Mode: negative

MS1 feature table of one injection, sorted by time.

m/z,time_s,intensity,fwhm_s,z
493.109,216,2.5e1,4,-
152.901,216,9.6e0,4,-
609.161,216,4.3e1,4,-
146.940,217,1.3e1,3,-
593.147,217,9.1e0,3,-
101.945,217,9.1e0,8,-
102.950,218,2.6e1,19,-
117.930,218,7.3e0,3,-
464.130,218,7.1e0,3,-
262.873,218,7.1e0,4,-
463.047,218,3.1e1,4,-
134.990,220,1.6e1,16,-
118.996,220,8.1e0,9,-
162.987,221,1.5e1,7,-
178.978,221,1.2e1,4,-
247.064,222,6.1e1,4,-
684.269,222,2.3e1,4,-
190.052,222,1.5e1,3,-
101.939,222,1.0e1,4,-
485.039,222,9.1e0,3,-
620.020,222,8.8e0,3,-
455.102,222,6.0e1,5,-
446.117,222,5.1e1,5,-
343.056,222,1.5e1,4,-
510.101,223,3.2e1,3,-
479.070,223,1.3e1,4,-
206.970,223,1.0e1,5,-
146.940,224,1.6e1,3,-
351.126,224,4.2e1,4,-
501.129,225,4.4e1,4,-
870.142,225,3.8e1,3,-
793.122,225,2.9e1,4,-
774.199,225,1.7e1,4,-
1085.319,225,6.4e1,2,-
1133.325,225,5.9e1,4,-
857.146,225,2.8e1,4,-
763.180,225,1.9e1,3,-
829.126,225,1.1e1,3,-
842.152,226,1.0e1,3,-
359.009,226,4.8e1,4,-
101.027,226,1.1e1,6,-
178.976,226,6.1e0,3,-
161.049,227,2.1e1,2,-
514.177,228,2.3e1,3,-
152.902,229,8.5e0,4,-
337.153,229,2.9e1,3,-
310.096,230,5.7e1,4,-
536.008,230,5.1e1,2,-
372.050,230,3.4e1,6,-
528.037,230,6.6e1,5,-
401.112,230,4.2e1,3,-
149.028,230,1.8e1,3,-
453.104,231,6.3e1,3,-
116.931,231,6.2e1,5,-
326.104,231,5.4e1,4,-
191.036,231,4.9e1,3,-
266.082,231,4.9e1,4,-
237.080,231,4.5e1,3,-
503.057,231,3.6e1,3,-
439.041,231,3.4e1,5,-
208.047,231,2.6e1,3,-
900.144,231,2.1e1,2,-
1018.195,231,2.0e1,3,-
787.224,231,2.0e1,6,-
161.051,231,1.7e1,3,-
485.043,231,6.4e1,4,-
809.201,231,4.9e1,4,-
527.033,231,3.3e1,4,-
898.111,231,2.7e1,3,-
433.113,231,2.5e1,3,-
537.015,232,3.7e1,3,-
894.126,232,2.1e1,4,-
443.052,232,2.0e1,4,-
477.186,233,4.5e1,3,-
337.004,235,1.0e1,5,-
956.152,236,5.8e1,3,-
507.042,236,3.6e1,3,-
547.021,236,3.5e1,3,-
515.028,236,2.9e1,3,-
661.134,236,1.6e1,3,-
519.043,236,3.6e1,3,-
573.999,236,3.6e1,3,-
247.847,236,2.5e1,3,-
501.127,237,5.7e1,4,-
711.111,237,4.5e1,3,-
879.195,237,2.9e1,5,-
565.040,237,1.8e1,4,-
1030.252,237,6.3e1,2,-
651.107,237,2.6e1,3,-
146.940,237,1.2e1,4,-
372.045,238,3.2e1,11,-
183.019,238,1.6e1,10,-
859.156,238,1.1e1,5,-
916.111,238,4.8e1,2,-
539.017,238,1.5e1,6,-
115.923,238,1.1e1,3,-
1233.301,239,6.0e1,3,-
530.035,239,4.9e1,3,-
401.105,239,2.6e1,4,-
784.162,239,1.4e1,5,-
